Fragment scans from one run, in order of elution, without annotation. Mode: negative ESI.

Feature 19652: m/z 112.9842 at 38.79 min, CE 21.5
strong (>30%): 68.9942
medium (5-30%): 112.9842

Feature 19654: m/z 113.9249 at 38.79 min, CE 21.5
strong (>30%): 113.9249
medium (5-30%): 68.9942 69.9976 70.9900 97.9299
weak (<5%): 59.9372 70.9944

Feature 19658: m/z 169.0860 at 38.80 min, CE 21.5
strong (>30%): 69.5563 69.5606 125.0959
medium (5-30%): 57.8759 58.7787 58.9823 66.8052 67.5285 69.2541 80.2610 82.1367 97.2663 113.4913 120.2782 150.5543 169.0861

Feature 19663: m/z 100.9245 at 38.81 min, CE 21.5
strong (>30%): 100.9246
weak (<5%): 83.9293

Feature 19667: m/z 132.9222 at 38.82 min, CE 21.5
strong (>30%): 115.9193
medium (5-30%): 69.9841 100.9321 132.9221
weak (<5%): 116.9193

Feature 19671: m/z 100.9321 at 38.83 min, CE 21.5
strong (>30%): 99.9243 100.9246 100.9321
weak (<5%): 100.8960 100.9024 100.9580 100.9645

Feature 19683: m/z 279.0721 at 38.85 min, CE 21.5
strong (>30%): 61.9419 85.0275 129.0181 248.3105

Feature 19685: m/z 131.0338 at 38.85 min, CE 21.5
strong (>30%): 70.9573 87.0435 99.9245 113.9248
medium (5-30%): 69.9396 70.9615 131.0335

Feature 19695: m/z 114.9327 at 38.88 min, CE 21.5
strong (>30%): 99.9244 114.9327
medium (5-30%): 68.9943 97.9299

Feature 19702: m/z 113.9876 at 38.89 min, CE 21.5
strong (>30%): 68.9942 69.9976 70.0783 70.0826 97.9299
medium (5-30%): 90.0636 113.9876

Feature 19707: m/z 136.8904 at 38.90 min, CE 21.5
strong (>30%): 136.8904
medium (5-30%): 93.0329
weak (<5%): 93.0443

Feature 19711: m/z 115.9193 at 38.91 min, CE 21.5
strong (>30%): 115.9193
medium (5-30%): 99.9243
weak (<5%): 100.9244

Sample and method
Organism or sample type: Solanum lycopersicum
Acquired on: Thermo Q Exactive Plus Orbitrap
Sample: treatment: hypoxia (48 h waterlogging); strain: Moneymaker; extract: isopropanol/chloroform/methanol lipid extraction; method: C30 reversed phase, negative mode; material: roots; chromatography: Reversed phase; Thermo Accucore C30 (150 x 2.1mm,2.6um)
Title: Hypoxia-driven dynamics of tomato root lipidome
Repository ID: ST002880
